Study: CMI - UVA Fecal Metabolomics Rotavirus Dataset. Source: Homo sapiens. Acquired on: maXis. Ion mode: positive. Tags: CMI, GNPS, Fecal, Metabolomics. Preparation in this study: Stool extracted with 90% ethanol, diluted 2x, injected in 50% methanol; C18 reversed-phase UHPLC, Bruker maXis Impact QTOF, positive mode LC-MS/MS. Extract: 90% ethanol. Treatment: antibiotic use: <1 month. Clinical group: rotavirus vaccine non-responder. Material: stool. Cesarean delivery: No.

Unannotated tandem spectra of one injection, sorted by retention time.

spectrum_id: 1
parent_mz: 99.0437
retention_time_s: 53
moz: [77.9978,80.9918,83.0493,99.0444]
int: [11,12,9,100]

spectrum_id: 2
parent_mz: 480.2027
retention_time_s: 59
moz: [103.0554,120.0812,120.9979,121.0845,149.0106,149.0583,166.0561,166.0879,167.0901,168.0923,217.1566,327.0404]
int: [5,100,4,19,4,10,5,100,15,3,6,6]

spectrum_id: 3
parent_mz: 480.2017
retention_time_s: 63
moz: [103.0550,120.0808,121.0834,131.0477,149.0607,166.0870,167.0913]
int: [6,100,12,6,6,92,11]

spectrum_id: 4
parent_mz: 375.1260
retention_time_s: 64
moz: [86.0954,103.0535,120.0817,123.0419,142.1186,148.0818,149.0620,166.0881,167.0323,185.0427,197.0775,199.0586,227.0248,235.0845]
int: [8,6,53,19,4,6,11,43,100,43,6,31,4,4]

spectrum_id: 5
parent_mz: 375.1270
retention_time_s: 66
moz: [120.0799,121.0839,123.0417,146.9777,149.0585,157.1351,166.0871,167.0315,168.0303,185.0409,199.0586,201.1216,203.1376,272.0713]
int: [75,15,23,6,14,7,62,100,6,46,38,6,6,5]

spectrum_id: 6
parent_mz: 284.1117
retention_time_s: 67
moz: [86.0948,89.0372,107.0833,121.0657,121.1066,135.0903,144.0681,145.0101,150.0803,157.0179,182.0807,182.9944,187.0300,284.1140]
int: [6,7,10,10,6,6,8,6,6,6,7,6,7,100]

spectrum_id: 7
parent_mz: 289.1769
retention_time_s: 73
moz: [82.0285,86.0597,89.0411,93.0299,95.0498,101.0781,107.0889,127.0409,129.0240,142.1234,162.0565,237.1571,287.1626,289.1760]
int: [5,5,5,5,6,5,6,9,5,100,5,19,11,10]

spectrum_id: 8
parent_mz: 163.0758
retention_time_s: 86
moz: [84.9600,85.9605,94.0065,100.9678,102.0904,102.9683,105.0323,117.9809,119.0827,127.0455,134.0631,137.0148,145.0507,163.0774]
int: [100,7,8,8,9,12,37,3,3,12,3,9,11,70]

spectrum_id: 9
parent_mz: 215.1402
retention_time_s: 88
moz: [84.9598,98.0939,113.9647,116.0702,117.0763,128.1060,140.0793,140.0999,146.9993,149.9505,154.1220,156.1011,170.0827,215.1406]
int: [6,3,4,100,6,7,3,3,6,4,5,5,4,61]

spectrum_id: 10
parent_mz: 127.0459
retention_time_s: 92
moz: [82.0271,82.0584,83.0486,84.0477,84.9602,86.0599,97.0090,99.0035,100.0361,102.9700,108.0437,109.0264,110.0223,127.0487]
int: [3,5,5,7,31,5,5,10,5,3,6,42,11,100]

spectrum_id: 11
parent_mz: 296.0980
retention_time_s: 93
moz: [103.0530,108.0792,135.0309,152.0571,153.0415,187.1114,191.1193,215.0245,235.0805,252.1291,262.1619,276.1530,277.1460,280.1241]
int: [52,31,33,100,80,30,29,62,31,50,36,33,37,40]

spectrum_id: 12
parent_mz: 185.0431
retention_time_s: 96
moz: [84.9595,85.0467,85.0665,91.0528,97.0654,100.9897,102.9718,117.9596,122.0682,126.0524,132.9832,143.9984,148.9777,149.9888]
int: [100,15,21,28,13,14,17,23,14,15,14,29,13,15]

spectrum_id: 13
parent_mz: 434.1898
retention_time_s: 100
moz: [84.0447,85.0837,118.0859,127.0865,156.0290,159.0577,165.0000,169.0963,201.0687,215.0880,347.1558,366.1540,416.1805,434.1902]
int: [5,5,10,12,5,6,7,11,12,6,4,5,11,100]

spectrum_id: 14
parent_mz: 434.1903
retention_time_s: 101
moz: [103.0293,110.1015,127.0881,139.1226,154.1456,159.0623,169.0959,198.0920,201.0700,247.1670,323.1602,350.2089,387.2545,434.1899]
int: [5,5,11,7,5,7,10,5,8,6,8,5,5,100]

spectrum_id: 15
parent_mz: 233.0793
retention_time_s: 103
moz: [84.9590,85.0260,124.0405,131.9744,132.1007,136.0727,138.0263,144.9610,162.9689,187.1460,190.9644,211.0175,215.1393,233.0802]
int: [13,11,11,12,23,9,23,13,24,18,11,10,16,100]

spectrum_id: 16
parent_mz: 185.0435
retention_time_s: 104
moz: [84.9593,102.9675,125.0725,125.0945,125.9852,127.0410,130.1037,143.9587,144.9658,147.0304,158.0481,163.0213,181.0365,185.0402]
int: [100,20,18,12,27,11,12,9,15,11,10,15,10,10]

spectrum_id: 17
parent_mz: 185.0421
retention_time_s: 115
moz: [84.9583,102.9687,107.0839,112.0367,126.9932,129.9468,139.1073,142.9573,143.9938,153.0531,160.9707,161.0145,162.0089,185.0446]
int: [100,12,12,11,13,11,14,24,17,11,11,11,24,11]

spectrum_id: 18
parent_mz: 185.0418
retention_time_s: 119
moz: [84.9583,89.9322,97.9686,102.9713,113.9623,123.0439,131.9718,141.9591,142.9999,143.1035,151.0580,158.9775,158.9963,160.9747]
int: [100,12,12,9,21,9,12,10,10,13,11,9,10,13]

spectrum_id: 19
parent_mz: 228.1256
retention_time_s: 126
moz: [83.0471,105.0327,106.0370,118.0798,128.9537,130.9780,143.0790,149.0602,150.0651,169.0501,193.1171,197.0596,209.1567,211.0913]
int: [4,14,6,4,4,4,4,100,7,5,4,5,7,5]

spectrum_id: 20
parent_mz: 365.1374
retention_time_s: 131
moz: [99.0589,126.0552,131.0014,149.1009,151.0584,152.0755,190.0686,217.0667,249.1834,281.1506,337.0477,340.9092,363.1623,365.1365]
int: [7,7,7,7,7,10,8,8,8,21,7,9,7,100]

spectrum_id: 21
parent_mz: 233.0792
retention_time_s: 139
moz: [84.9586,85.0201,100.9699,144.0674,144.0990,144.9594,162.0115,163.0301,165.0062,199.1372,207.0008,208.9780,214.1140,233.0801]
int: [48,8,13,7,7,8,7,10,7,8,8,10,7,100]

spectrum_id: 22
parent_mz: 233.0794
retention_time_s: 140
moz: [84.9594,98.0597,102.9687,105.0340,125.9625,144.0005,144.9597,162.9620,163.0276,180.9827,190.9622,193.0014,214.1124,233.0790]
int: [7,5,5,12,5,6,11,7,12,10,6,8,7,100]

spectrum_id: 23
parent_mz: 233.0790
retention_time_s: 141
moz: [84.9598,86.0971,143.9950,144.9587,160.9896,162.0080,162.9674,163.0308,190.1336,190.9537,190.9911,214.1107,216.0703,233.0794]
int: [11,7,8,9,7,8,10,7,11,7,7,7,8,100]

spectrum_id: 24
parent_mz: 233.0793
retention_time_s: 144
moz: [84.0793,84.9592,86.0062,86.0943,132.0816,135.0556,143.0694,144.9902,163.0284,170.0637,208.9765,211.0069,229.0422,233.0800]
int: [13,33,12,49,14,16,14,15,23,25,16,15,14,100]

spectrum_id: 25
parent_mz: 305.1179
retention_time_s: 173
moz: [114.0374,115.0412,116.0332,135.0921,136.0617,137.0640,145.0501,152.0557,170.0626,185.0747,189.0773,231.0806,287.1025,305.1207]
int: [100,4,7,4,20,4,5,4,7,9,4,42,5,14]

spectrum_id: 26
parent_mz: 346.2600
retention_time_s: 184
moz: [105.0338,105.0688,109.1002,123.0816,135.0791,142.1242,160.1328,164.0814,173.1188,211.1358,232.1534,265.0135,293.2097,346.2617]
int: [42,18,15,28,17,18,25,21,20,33,16,16,17,100]

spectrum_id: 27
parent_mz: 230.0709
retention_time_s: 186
moz: [105.0330,106.0365,149.0602,150.0635,151.0653,160.9928,163.0301,179.0026,181.0368,197.0144,207.0537,215.0245,225.0646,230.0709]
int: [100,33,39,93,10,11,8,18,7,12,9,16,6,21]

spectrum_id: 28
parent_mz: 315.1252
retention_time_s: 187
moz: [105.0332,109.0646,125.0963,149.0606,150.0635,156.0812,158.0100,227.1193,255.1167,269.1275,279.1623,287.1431,289.1946,313.0806]
int: [21,5,4,100,14,6,6,6,4,4,4,4,4,9]

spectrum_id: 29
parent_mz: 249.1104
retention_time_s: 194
moz: [85.0268,95.0846,111.0853,122.1057,135.0810,147.0770,153.0895,160.0740,200.1471,205.1314,231.1289,233.1589,237.0782,249.1118]
int: [13,11,10,8,9,8,9,8,10,9,11,8,8,100]

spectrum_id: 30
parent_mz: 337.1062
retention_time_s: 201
moz: [83.0464,85.0273,108.0811,133.1024,137.0954,151.0763,176.0750,176.1046,177.1478,187.1127,222.0752,335.1833,335.2778,337.1068]
int: [4,10,4,4,5,5,4,3,3,4,4,66,8,100]

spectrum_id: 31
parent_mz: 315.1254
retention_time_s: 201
moz: [77.0372,85.0278,99.0802,105.0342,105.0705,149.0600,150.0657,191.0320,209.1205,227.1166,238.1454,255.1594,279.1578,297.1201]
int: [5,40,4,30,5,100,8,4,7,4,4,14,4,4]

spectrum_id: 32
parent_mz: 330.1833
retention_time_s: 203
moz: [85.0281,95.0847,105.0328,105.0674,128.0696,144.1034,145.0745,149.0596,162.1154,295.1897,298.1756,312.1746,312.6761,321.1802]
int: [30,12,32,14,8,9,15,100,20,16,7,16,8,9]

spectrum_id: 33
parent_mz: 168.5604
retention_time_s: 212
moz: [105.0339,106.0353,111.0824,115.0071,122.0622,130.9991,133.0255,139.1046,146.9952,148.9848,150.0917,151.0273,157.0558,166.0554]
int: [100,5,6,20,6,5,6,6,10,5,6,7,6,18]

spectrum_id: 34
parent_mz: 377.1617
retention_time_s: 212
moz: [105.0316,155.1069,160.9917,179.0017,197.0122,197.0844,206.0864,215.0239,258.1032,259.1032,260.1006,277.0704,295.0896,375.2047]
int: [4,4,18,12,14,7,5,10,100,8,5,4,7,4]

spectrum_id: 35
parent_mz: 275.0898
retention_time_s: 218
moz: [85.0663,109.1000,139.0409,148.1215,153.1269,185.1420,215.0296,217.1441,223.1008,225.1484,241.1231,254.1678,256.1995,275.0910]
int: [13,9,9,12,11,10,14,10,10,12,12,14,10,100]

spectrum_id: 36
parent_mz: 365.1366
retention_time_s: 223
moz: [111.0681,119.0857,131.0502,145.1072,148.1154,153.0901,155.1055,165.0906,171.1197,265.1129,331.1979,363.1607,363.2176,365.1386]
int: [10,10,11,11,11,17,10,14,10,11,14,14,13,100]

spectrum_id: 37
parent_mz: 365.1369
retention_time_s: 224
moz: [83.0860,118.0624,119.0805,133.1012,142.0713,165.0933,215.0264,235.0604,251.1616,264.0765,298.1604,308.1716,341.7122,365.1393]
int: [6,7,8,9,8,11,6,6,10,8,8,8,7,100]

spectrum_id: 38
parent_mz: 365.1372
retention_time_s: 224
moz: [125.0901,149.0614,163.1152,167.1046,186.1388,191.0614,210.1579,243.0965,248.1678,345.1641,350.2311,354.9751,363.2179,365.1382]
int: [17,11,15,15,14,11,9,17,9,12,12,9,20,100]

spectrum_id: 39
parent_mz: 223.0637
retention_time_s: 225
moz: [106.0665,131.0399,143.0698,150.0365,162.9760,165.0673,178.0993,191.0052,192.9870,195.0561,207.0317,209.0132,210.0150,223.0668]
int: [15,16,15,17,19,25,23,51,15,21,87,100,24,27]

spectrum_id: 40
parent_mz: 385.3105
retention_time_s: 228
moz: [81.0696,85.0284,105.0683,109.1013,129.0925,145.1009,159.1175,161.1349,163.1485,215.1796,241.1961,349.3015,367.3002,385.3129]
int: [37,34,26,35,32,27,34,20,32,29,27,32,37,100]

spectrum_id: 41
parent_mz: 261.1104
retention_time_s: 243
moz: [89.0227,121.0950,126.0389,134.0515,145.0850,160.0816,162.0468,173.0844,190.9855,201.1416,215.0223,232.0982,247.1603,261.1081]
int: [100,9,11,7,25,8,8,8,8,15,9,9,8,85]

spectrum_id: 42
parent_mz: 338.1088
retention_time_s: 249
moz: [105.0319,111.0456,121.0852,123.0806,130.0644,131.0699,145.1000,149.0098,149.0550,174.0678,181.0874,212.0856,223.0140,338.1082]
int: [11,10,11,10,10,10,11,14,12,11,11,11,12,100]

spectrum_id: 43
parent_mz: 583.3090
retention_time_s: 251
moz: [125.0943,137.0993,195.1006,213.1184,237.1112,261.1096,267.1579,337.1028,347.2371,357.6729,367.1372,581.3370,581.4095,583.3098]
int: [7,4,3,3,3,7,3,3,3,3,3,6,3,100]

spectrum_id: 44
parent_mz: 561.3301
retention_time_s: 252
moz: [83.0851,97.0997,135.0804,213.1141,227.1279,231.1211,233.0789,355.2102,373.2216,401.2193,415.2335,543.3044,544.3206,559.3266]
int: [64,75,81,93,66,63,64,100,100,100,76,61,73,77]

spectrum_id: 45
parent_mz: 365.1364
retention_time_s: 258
moz: [75.0245,85.0260,125.0609,135.0214,135.0811,143.0841,151.0767,196.1248,209.0954,251.1051,267.1675,305.2095,363.2148,365.1403]
int: [8,13,12,11,8,9,9,7,10,9,7,8,16,100]

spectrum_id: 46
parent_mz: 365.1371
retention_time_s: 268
moz: [83.0855,85.0289,93.0668,95.0877,114.1095,129.0669,152.9977,157.1049,171.1159,193.0848,243.1060,313.2143,345.2118,365.1384]
int: [10,8,6,6,6,6,6,8,7,10,10,6,6,100]

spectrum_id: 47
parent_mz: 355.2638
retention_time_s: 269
moz: [79.0548,93.0667,94.0644,105.0681,107.0835,109.1035,119.0854,123.0834,131.0844,145.1035,197.1296,213.1720,239.1793,355.2681]
int: [19,21,15,15,20,15,25,14,17,19,20,15,18,100]

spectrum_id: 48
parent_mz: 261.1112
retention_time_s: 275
moz: [83.0867,99.0428,102.9754,106.0759,140.1010,149.1298,151.1063,177.0694,188.1488,189.1122,199.0978,207.0185,213.0815,261.1115]
int: [11,9,13,11,10,9,12,13,10,12,11,10,13,100]

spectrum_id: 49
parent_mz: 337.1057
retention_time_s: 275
moz: [123.0800,197.0111,321.2611,335.2214,337.1068]
int: [2,2,3,68,100]

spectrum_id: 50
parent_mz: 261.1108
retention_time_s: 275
moz: [79.0551,109.1033,135.0794,155.0033,173.1302,174.1306,184.1189,192.0884,209.1041,212.1077,215.0211,227.1085,243.1477,261.1116]
int: [11,14,12,10,11,10,11,9,9,12,9,9,9,100]

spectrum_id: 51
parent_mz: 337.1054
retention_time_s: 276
moz: [129.0723,175.1444,256.9000,335.2197,337.1069]
int: [2,2,2,48,100]

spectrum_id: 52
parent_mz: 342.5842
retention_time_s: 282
moz: [77.0383,81.0324,105.0335,106.0360,149.0596,150.0614,163.0765,212.9875,239.0025,265.0225,267.0193,283.0266,284.0310,285.0289]
int: [6,4,100,9,43,5,4,5,3,3,4,26,6,4]

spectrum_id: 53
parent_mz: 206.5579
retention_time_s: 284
moz: [94.0371,101.0209,105.0341,106.0377,118.9992,123.1146,132.9752,150.9844,152.0642,179.0032,193.7960,197.0130,198.0138,204.0562]
int: [15,12,100,23,13,10,12,13,14,29,13,27,22,13]

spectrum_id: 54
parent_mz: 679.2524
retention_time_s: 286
moz: [149.0614,175.1127,179.0016,184.0758,215.0254,268.0589,337.1058,337.1782,338.1043,365.1371,365.2142,366.1413,619.2216,620.2322]
int: [14,9,6,6,6,6,67,6,14,100,7,49,20,12]

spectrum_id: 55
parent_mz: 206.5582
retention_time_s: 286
moz: [84.9604,105.0341,106.0376,107.0269,116.0045,151.0674,162.0170,162.9865,168.0069,181.0030,191.1060,197.0122,201.0257,204.0506]
int: [7,100,14,10,8,10,9,8,11,7,9,10,8,7]

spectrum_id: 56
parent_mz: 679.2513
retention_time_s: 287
moz: [95.0839,109.1046,131.0849,163.0772,223.1289,248.2126,297.1255,337.1068,338.1098,365.1369,366.1396,619.2195,620.2255,635.2013]
int: [6,6,6,4,6,4,4,41,5,100,13,9,4,4]

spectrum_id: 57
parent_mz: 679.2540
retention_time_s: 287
moz: [105.0362,125.0951,179.0033,227.1282,249.0382,263.2403,337.1038,338.1032,365.1356,366.1381,367.1406,439.2847,619.2157,677.4291]
int: [9,12,12,9,9,15,81,11,100,27,11,10,16,8]

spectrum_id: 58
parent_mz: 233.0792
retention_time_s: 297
moz: [84.9585,101.0226,102.0267,103.0286,105.0321,114.0529,118.0341,119.0730,122.0973,160.0250,171.0769,181.1219,219.1289,233.0820]
int: [6,9,8,5,12,5,6,5,5,5,6,5,5,100]

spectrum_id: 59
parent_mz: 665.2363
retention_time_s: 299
moz: [79.0531,89.0607,151.0744,167.1402,181.1005,184.0708,185.1406,337.1056,338.1125,351.1209,352.1215,353.1248,435.2183,663.4141]
int: [5,7,6,5,6,5,5,85,8,100,39,5,6,6]

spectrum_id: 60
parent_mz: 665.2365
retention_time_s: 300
moz: [80.0529,89.0576,337.1065,338.1109,351.1219,352.1230]
int: [4,3,65,10,100,16]

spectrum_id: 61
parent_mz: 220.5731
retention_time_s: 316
moz: [77.0359,105.0329,106.0374,115.1013,151.1111,160.9893,163.1516,179.0026,179.1076,194.9744,197.0093,203.1572,207.0729,215.0203]
int: [9,100,9,9,10,9,9,43,9,13,12,8,8,30]

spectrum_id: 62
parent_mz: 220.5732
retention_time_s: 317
moz: [75.9454,81.0324,83.0486,83.0889,105.0328,149.0135,165.0498,167.0020,173.9980,179.0005,182.9742,190.0244,197.0093,215.0209]
int: [13,12,11,11,100,13,14,14,15,17,10,14,19,24]

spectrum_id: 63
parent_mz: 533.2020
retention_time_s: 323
moz: [105.0334,106.0354,160.9909,163.0756,164.0792,179.0025,197.0138,215.0238,301.1099,362.1281,363.1294,399.1103,503.1387,521.1514]
int: [62,5,11,37,4,15,12,6,13,100,7,5,12,5]

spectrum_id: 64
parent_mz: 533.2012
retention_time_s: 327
moz: [105.0333,149.0606,160.9914,163.0758,179.0019,197.0130,215.0236,301.1100,362.1284,363.1303,364.1241,399.1125,503.1387,504.1455]
int: [51,6,15,39,14,10,8,25,100,11,4,8,17,5]

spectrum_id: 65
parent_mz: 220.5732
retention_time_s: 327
moz: [81.0352,81.0672,95.0490,105.0344,147.9793,160.9912,163.0190,163.0791,164.0816,165.9944,179.0051,197.0122,215.0229,218.0675]
int: [9,7,7,100,9,38,9,18,9,7,10,31,25,6]

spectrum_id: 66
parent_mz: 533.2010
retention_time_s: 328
moz: [105.0331,106.0364,160.9916,163.0760,164.0788,179.0025,197.0127,215.0228,301.1099,362.1287,363.1329,399.1124,503.1394,521.1521]
int: [55,5,13,34,4,14,11,9,25,100,12,6,15,5]

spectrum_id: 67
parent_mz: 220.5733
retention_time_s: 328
moz: [77.0372,105.0328,106.0355,116.9984,160.9912,161.9993,163.0762,165.9966,175.0093,179.0020,197.0127,198.0155,214.9659,215.0238]
int: [10,100,5,5,18,8,15,3,6,11,17,4,3,21]

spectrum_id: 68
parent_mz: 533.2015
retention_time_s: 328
moz: [105.0331,160.9906,163.0761,164.0784,179.0022,197.0132,215.0235,301.1106,362.1286,363.1321,399.1130,503.1399,504.1426,521.1472]
int: [32,7,28,3,6,5,4,20,100,12,3,14,3,5]

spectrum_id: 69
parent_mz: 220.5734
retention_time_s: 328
moz: [77.0380,95.0857,105.0335,106.0362,112.9700,153.9873,160.9924,162.9835,163.0771,176.1119,179.0027,182.9756,197.0093,215.0224]
int: [6,5,100,17,5,5,35,6,27,5,20,5,30,21]

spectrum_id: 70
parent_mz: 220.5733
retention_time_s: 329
moz: [77.0379,99.0787,99.9529,105.0324,106.0362,144.0673,160.9897,163.0772,179.0036,180.0063,180.9926,193.9739,197.0133,215.0226]
int: [5,4,6,100,17,5,16,15,25,6,4,5,32,11]

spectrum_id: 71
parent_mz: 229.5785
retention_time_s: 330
moz: [93.0707,95.0488,105.0328,106.0350,110.1039,128.9924,147.9866,160.9934,167.0615,179.0036,197.0143,209.0695,211.0952,215.0235]
int: [12,20,100,21,13,12,20,56,12,52,71,13,12,44]

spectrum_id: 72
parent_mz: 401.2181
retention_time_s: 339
moz: [89.0626,113.0254,123.0082,124.0087,141.0174,142.0215,159.0291,169.0132,187.0245,215.0199,243.0879,271.0797,299.1498,399.2468]
int: [7,12,67,6,77,9,42,43,100,40,12,9,8,6]

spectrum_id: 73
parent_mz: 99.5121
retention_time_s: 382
moz: [79.0144,80.9980,87.0035,88.0048,89.0034,94.0276,95.9414,96.0085,97.0093,98.0078]
int: [12,14,14,29,11,14,9,47,100,32]

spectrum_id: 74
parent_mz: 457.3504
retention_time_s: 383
moz: [85.1039,101.0257,123.0744,149.0038,153.1317,173.1038,191.1787,275.1397,338.0858,347.4228,369.0471,440.7497,441.3121,457.3538]
int: [4,4,3,3,2,3,3,3,3,3,3,4,3,100]

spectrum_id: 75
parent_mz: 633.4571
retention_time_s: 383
moz: [117.9945,177.9762,195.0338,223.1496,261.1097,265.1155,273.2426,336.1918,343.2092,405.2883,494.1323,630.2524,631.2532,633.4536]
int: [3,3,3,3,8,3,3,3,3,3,3,10,6,100]

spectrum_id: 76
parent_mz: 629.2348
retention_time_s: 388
moz: [89.0561,135.0981,149.1339,209.0668,221.1404,253.1380,261.1081,337.1057,409.1252,415.2538,420.1720,436.2692,547.2552,629.2342]
int: [8,5,7,4,8,5,11,9,5,5,4,5,5,100]

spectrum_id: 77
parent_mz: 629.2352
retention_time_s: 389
moz: [89.0573,108.0887,133.0872,167.0602,169.0987,177.1182,189.0195,218.9966,237.1166,261.1040,415.2531,454.3542,611.4741,629.2347]
int: [8,5,6,6,8,5,6,6,7,8,6,7,16,100]

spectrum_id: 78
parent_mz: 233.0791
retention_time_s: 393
moz: [95.0823,97.1051,115.9683,121.0822,158.9829,163.9866,164.9729,177.9656,187.0022,190.0029,192.9905,205.2031,208.0114,233.0811]
int: [12,15,20,16,10,12,11,13,14,13,10,11,10,100]

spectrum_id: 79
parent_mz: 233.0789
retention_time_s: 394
moz: [75.9352,81.0655,85.0975,105.0266,112.0291,116.9691,151.9564,175.9806,184.9765,187.0043,190.0044,221.1574,228.9021,233.0790]
int: [22,16,16,15,15,13,14,16,18,28,14,21,17,100]

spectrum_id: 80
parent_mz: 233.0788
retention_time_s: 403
moz: [85.1007,105.0297,106.0323,140.9530,148.9735,158.9818,187.0058,189.0067,190.0011,192.0525,207.0041,215.0180,221.1534,233.0804]
int: [10,10,13,10,12,15,10,9,33,11,10,9,10,100]

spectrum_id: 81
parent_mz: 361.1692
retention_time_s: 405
moz: [79.0200,91.0554,105.0321,130.9955,142.9787,152.9965,163.0779,166.9963,174.9875,185.0129,189.0071,193.0010,203.0389,249.0547]
int: [21,19,23,30,19,18,100,21,35,29,37,24,23,21]

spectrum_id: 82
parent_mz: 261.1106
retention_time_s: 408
moz: [93.0678,98.9711,123.1165,133.1011,135.1177,137.0204,141.8184,142.9845,153.0582,165.1307,217.0157,218.9825,245.2225,261.1125]
int: [11,14,20,8,9,12,11,10,11,9,9,11,12,100]

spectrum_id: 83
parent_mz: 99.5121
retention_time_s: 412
moz: [83.9984,88.0047,89.0019,92.9485,97.0095,97.9516,98.0051]
int: [21,100,19,20,87,18,37]

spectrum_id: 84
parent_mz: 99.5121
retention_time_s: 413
moz: [75.9438,78.9911,79.9969,82.0634,83.9946,84.9459,87.9290,88.0040,89.0060,97.0089,98.0022]
int: [8,5,7,4,9,6,7,83,14,100,25]

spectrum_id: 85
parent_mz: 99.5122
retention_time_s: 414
moz: [88.0041,89.0015,96.9590,97.0096,97.0677,98.0060]
int: [38,12,10,100,6,24]

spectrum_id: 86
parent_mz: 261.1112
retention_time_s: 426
moz: [129.0548,136.0878,146.9689,158.1017,183.1404,194.0090,213.9580,215.0310,230.8726,238.0061,245.8785,246.7262,257.1080,261.1081]
int: [11,10,11,9,11,20,11,19,13,8,11,14,14,100]

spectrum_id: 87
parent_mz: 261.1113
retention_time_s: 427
moz: [116.9709,133.9299,148.9936,178.9456,185.8837,192.8737,202.8586,207.1246,211.0267,213.1336,219.9924,228.8952,256.8935,261.1110]
int: [9,8,8,11,7,14,8,8,11,4,15,12,9,100]

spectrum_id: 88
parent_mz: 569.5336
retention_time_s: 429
moz: [75.0243,77.0056,85.0997,99.0623,101.0412,113.0762,131.0878,149.0970,237.9965,265.2451,551.5391,566.3420,567.3904,569.5357]
int: [3,2,2,3,3,3,2,2,2,2,2,2,2,100]

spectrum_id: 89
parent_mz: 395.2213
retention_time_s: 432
moz: [116.9858,130.9983,147.1155,173.0087,174.9929,184.9832,189.0039,313.1719,331.1795,333.1728,349.1883,351.1844,367.1997,369.1951]
int: [17,17,27,18,29,20,28,50,56,20,63,32,100,19]

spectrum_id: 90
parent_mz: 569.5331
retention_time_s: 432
moz: [75.0255,76.9936,81.0702,85.0976,99.0620,111.1188,117.0364,117.0707,141.1642,144.9969,315.1607,317.2455,566.3510,569.5334]
int: [7,4,5,4,7,4,10,7,4,6,4,7,6,100]

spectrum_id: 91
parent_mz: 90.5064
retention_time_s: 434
moz: [78.9982,79.9976,80.9942,85.0231,87.0089,88.0047,88.9992]
int: [21,19,27,26,29,100,29]
